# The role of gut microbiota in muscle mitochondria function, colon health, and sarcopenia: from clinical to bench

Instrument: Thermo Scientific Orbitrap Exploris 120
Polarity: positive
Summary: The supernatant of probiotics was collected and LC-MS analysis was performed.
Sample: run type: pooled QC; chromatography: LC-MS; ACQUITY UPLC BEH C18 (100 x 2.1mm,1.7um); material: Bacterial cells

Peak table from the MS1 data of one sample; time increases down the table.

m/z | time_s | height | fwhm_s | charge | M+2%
302.1 | 218 | 6.7e5 | 7 | - | -
892.8 | 218 | 6.4e5 | 4 | 1 | -
370.2 | 218 | 6.2e5 | 6 | - | -
892.9 | 218 | 5.7e5 | 4 | 1 | -
225.1 | 218 | 5.7e5 | 3 | - | -
1096.0 | 218 | 5.3e5 | 3 | 1 | -
192.1 | 218 | 5.3e5 | 9 | - | -
696.3 | 218 | 5.3e5 | 3 | - | -
804.4 | 218 | 5.0e5 | 3 | - | -
814.9 | 218 | 4.8e5 | 3 | - | -
886.1 | 218 | 4.8e5 | 5 | - | -
614.3 | 218 | 3.6e6 | 3 | 1 | 7
331.2 | 218 | 3.2e6 | 4 | - | -
775.4 | 218 | 3.0e6 | 3 | 1 | -
358.2 | 218 | 2.7e6 | 4 | - | -
216.1 | 218 | 2.6e6 | 3 | - | -
429.2 | 218 | 1.7e6 | 3 | - | -
211.1 | 218 | 1.5e6 | 3 | - | -
226.1 | 218 | 1.5e6 | 3 | - | -
451.2 | 218 | 1.4e6 | 5 | - | -
310.2 | 218 | 1.1e6 | 4 | - | -
753.4 | 219 | 3.9e6 | 3 | 1 | -
180.1 | 219 | 1.1e6 | 6 | - | -
148.0 | 219 | 8.5e5 | 6 | - | -
876.4 | 219 | 8.0e5 | 4 | - | -
421.2 | 219 | 5.7e5 | 3 | - | -
147.1 | 220 | 2.8e6 | 3 | - | -
521.2 | 220 | 2.7e6 | 3 | 1 | 9
361.2 | 220 | 2.7e6 | 7 | - | -
493.2 | 220 | 1.5e6 | 3 | - | -
499.2 | 220 | 1.5e6 | 4 | - | -
315.2 | 220 | 1.3e6 | 3 | - | -
130.0 | 220 | 1.1e6 | 3 | - | -
573.1 | 220 | 9.4e5 | 3 | - | -
506.3 | 220 | 7.4e5 | 5 | - | -
787.4 | 220 | 7.4e5 | 4 | 1 | -
244.6 | 220 | 7.4e5 | 4 | - | -
412.2 | 220 | 6.6e5 | 5 | - | -
556.3 | 220 | 6.6e5 | 3 | - | -
787.9 | 220 | 5.6e5 | 3 | - | -
634.3 | 220 | 5.3e5 | 3 | - | -
335.1 | 220 | 5.2e5 | 11 | - | -
802.4 | 220 | 4.7e5 | 3 | - | -
212.1 | 220 | 4.6e5 | 3 | - | -
798.4 | 220 | 4.6e5 | 3 | 1 | -
253.1 | 220 | 7.1e6 | 3 | - | -
87.0 | 220 | 6.5e6 | 3 | - | -
701.3 | 220 | 4.4e6 | 3 | 1 | -
587.3 | 220 | 2.4e6 | 3 | - | -
375.2 | 220 | 2.4e6 | 9 | - | -
488.3 | 220 | 1.7e6 | 4 | - | -
304.1 | 220 | 1.5e6 | 9 | - | -
549.3 | 220 | 1.5e6 | 3 | - | -
558.3 | 220 | 1.4e6 | 2 | - | -
931.4 | 220 | 1.1e6 | 2 | - | -
264.1 | 220 | 1.1e6 | 6 | - | -
658.4 | 220 | 8.3e5 | 4 | - | -
459.2 | 220 | 7.9e5 | 6 | - | -
610.3 | 220 | 6.9e5 | 3 | - | -
229.1 | 221 | 6.5e6 | 4 | - | -
86.1 | 221 | 5.0e6 | 3 | - | -
345.2 | 221 | 2.9e6 | 5 | - | -
582.3 | 221 | 2.7e6 | 3 | 1 | 10
88.0 | 221 | 2.3e6 | 3 | - | -
317.2 | 221 | 2.3e6 | 3 | - | -
552.3 | 221 | 2.0e6 | 4 | 1 | -
183.1 | 221 | 1.5e6 | 3 | - | -
414.3 | 221 | 1.4e6 | 4 | - | -
241.1 | 221 | 1.1e6 | 5 | - | -
454.3 | 221 | 1.0e6 | 3 | - | -
624.4 | 221 | 1.0e6 | 4 | - | -
550.1 | 221 | 8.8e5 | 4 | - | -
177.0 | 221 | 8.3e5 | 4 | - | -
1019.5 | 221 | 6.4e5 | 4 | 1 | -
75.5 | 221 | 6.2e5 | 3 | - | -
1033.5 | 221 | 5.1e5 | 2 | - | -
642.3 | 222 | 6.8e6 | 3 | 1 | 8
157.1 | 222 | 6.7e6 | 4 | - | -
567.2 | 222 | 3.6e6 | 3 | - | -
664.3 | 222 | 3.3e6 | 3 | 1 | 8
269.1 | 222 | 2.8e6 | 3 | - | -
313.1 | 222 | 2.7e6 | 3 | - | -
178.1 | 222 | 2.6e6 | 4 | - | -
997.5 | 222 | 1.7e6 | 4 | 1 | -
411.2 | 222 | 1.6e6 | 3 | - | -
593.3 | 222 | 1.6e6 | 3 | 1 | -
409.2 | 222 | 1.5e6 | 4 | - | -
486.2 | 222 | 1.4e6 | 3 | - | -
600.2 | 222 | 1.3e6 | 3 | - | -
542.3 | 222 | 1.0e6 | 5 | - | -
170.1 | 222 | 9.6e5 | 5 | - | -
267.1 | 222 | 7.4e5 | 4 | - | -
311.1 | 222 | 6.9e5 | 4 | - | -
633.3 | 222 | 5.8e5 | 5 | - | -
397.2 | 222 | 5.8e5 | 5 | - | -
467.2 | 222 | 5.5e5 | 3 | - | -
842.4 | 222 | 4.9e5 | 5 | 1 | -
318.1 | 222 | 5.3e6 | 4 | - | -
182.1 | 222 | 5.0e6 | 3 | - | -
168.1 | 222 | 4.9e6 | 4 | - | -
571.3 | 222 | 3.4e6 | 3 | 1 | -
187.1 | 222 | 2.0e6 | 3 | - | -
597.3 | 222 | 1.9e6 | 3 | 1 | -
622.3 | 222 | 1.1e6 | 5 | - | -
690.3 | 222 | 1.0e6 | 6 | - | -
622.8 | 222 | 9.0e5 | 3 | 1 | -
338.2 | 222 | 7.7e5 | 3 | - | -
205.1 | 222 | 7.5e5 | 5 | - | -
619.3 | 222 | 7.5e5 | 3 | - | -
293.1 | 222 | 6.3e5 | 3 | - | -
747.4 | 222 | 4.7e5 | 3 | - | -
596.3 | 222 | 4.6e5 | 5 | - | -
357.2 | 223 | 5.8e6 | 3 | - | -
516.2 | 223 | 4.2e6 | 3 | 1 | 9
855.5 | 223 | 2.9e6 | 3 | 1 | 14
231.1 | 223 | 2.2e6 | 3 | - | -
398.2 | 223 | 2.1e6 | 4 | 1 | -
507.2 | 223 | 1.4e6 | 3 | 1 | -
545.2 | 223 | 1.4e6 | 4 | 1 | -
415.2 | 223 | 1.1e6 | 4 | - | -
877.4 | 223 | 1.0e6 | 3 | - | -
259.1 | 223 | 8.7e5 | 3 | - | -
774.4 | 223 | 7.6e5 | 3 | - | -
417.2 | 223 | 7.4e5 | 3 | - | -
626.3 | 223 | 7.3e5 | 3 | - | -
636.1 | 223 | 6.3e5 | 3 | - | -
648.3 | 223 | 6.1e5 | 9 | - | -
476.2 | 223 | 5.8e5 | 5 | - | -
884.5 | 223 | 4.8e5 | 4 | - | -
146.1 | 224 | 7.1e6 | 3 | - | -
813.4 | 224 | 7.1e6 | 3 | 1 | 11
423.2 | 224 | 2.5e6 | 5 | 1 | -
243.1 | 224 | 2.3e6 | 6 | - | -
835.4 | 224 | 2.3e6 | 3 | 1 | 22
301.1 | 224 | 2.0e6 | 5 | - | -
485.2 | 224 | 1.7e6 | 3 | - | -
218.1 | 224 | 1.6e6 | 3 | - | -
472.2 | 224 | 1.5e6 | 5 | - | -
661.3 | 224 | 1.3e6 | 3 | 1 | -
112.1 | 224 | 1.2e6 | 5 | - | -
286.2 | 224 | 1.1e6 | 3 | - | -
690.7 | 224 | 9.3e5 | 5 | - | -
401.2 | 224 | 9.3e5 | 3 | - | -
691.0 | 224 | 8.3e5 | 3 | - | -
225.1 | 224 | 7.7e5 | 4 | - | -
268.2 | 224 | 7.0e5 | 3 | - | -
1035.0 | 224 | 6.7e5 | 5 | 1 | -
228.2 | 224 | 6.7e5 | 3 | - | -
833.9 | 224 | 6.0e5 | 4 | - | -
339.1 | 224 | 5.7e5 | 9 | - | -
380.2 | 224 | 5.5e5 | 6 | - | -
683.3 | 224 | 5.4e5 | 3 | - | -
387.2 | 224 | 5.3e5 | 5 | - | -
491.2 | 224 | 3.4e6 | 3 | 1 | -
570.3 | 224 | 2.6e6 | 3 | - | -
190.1 | 224 | 2.3e6 | 3 | 1 | -
677.3 | 224 | 1.9e6 | 3 | - | -
282.1 | 224 | 1.6e6 | 8 | 1 | -
230.1 | 224 | 1.5e6 | 3 | - | -
925.6 | 224 | 1.5e6 | 3 | - | -
592.3 | 224 | 1.5e6 | 4 | - | -
568.3 | 224 | 1.3e6 | 6 | - | -
613.1 | 224 | 1.2e6 | 3 | 1 | -
373.2 | 224 | 1.2e6 | 5 | - | -
1035.5 | 224 | 9.1e5 | 4 | - | -
513.2 | 224 | 8.5e5 | 3 | - | -
327.2 | 224 | 8.3e5 | 4 | - | -
650.4 | 224 | 7.4e5 | 3 | - | -
650.9 | 224 | 4.9e5 | 3 | - | -
445.2 | 224 | 4.8e5 | 8 | - | -
428.3 | 225 | 6.1e6 | 3 | 1 | -
173.1 | 225 | 2.8e6 | 3 | - | -
676.8 | 225 | 2.2e6 | 3 | 1 | -
450.3 | 225 | 1.9e6 | 5 | - | -
388.2 | 225 | 1.8e6 | 3 | - | -
227.1 | 225 | 1.3e6 | 3 | - | -
402.2 | 225 | 1.2e6 | 3 | - | -
346.2 | 225 | 1.0e6 | 3 | - | -
691.4 | 225 | 9.2e5 | 6 | 1 | -
519.2 | 225 | 6.4e5 | 4 | 1 | -
557.3 | 225 | 6.3e5 | 4 | - | -
410.2 | 225 | 5.1e5 | 9 | - | -
773.4 | 225 | 5.1e5 | 3 | - | -
724.3 | 225 | 3.5e6 | 3 | 1 | 9
869.4 | 225 | 2.7e6 | 3 | 1 | -
432.2 | 225 | 7.4e5 | 5 | - | -
245.1 | 225 | 6.9e5 | 4 | - | -
691.9 | 225 | 6.5e5 | 5 | - | -
847.4 | 225 | 6.1e5 | 5 | - | -
890.4 | 225 | 5.8e5 | 4 | - | -
770.3 | 225 | 5.7e5 | 3 | 1 | -
624.2 | 226 | 2.7e6 | 3 | - | -
328.1 | 226 | 2.6e6 | 5 | 1 | -
602.3 | 226 | 2.3e6 | 4 | 1 | -
590.1 | 226 | 1.9e6 | 3 | - | -
330.2 | 226 | 1.7e6 | 3 | - | -
83.2 | 226 | 1.7e6 | 4 | - | -
278.2 | 226 | 1.2e6 | 3 | - | -
343.1 | 226 | 1.1e6 | 3 | - | -
574.2 | 226 | 1.1e6 | 5 | - | -
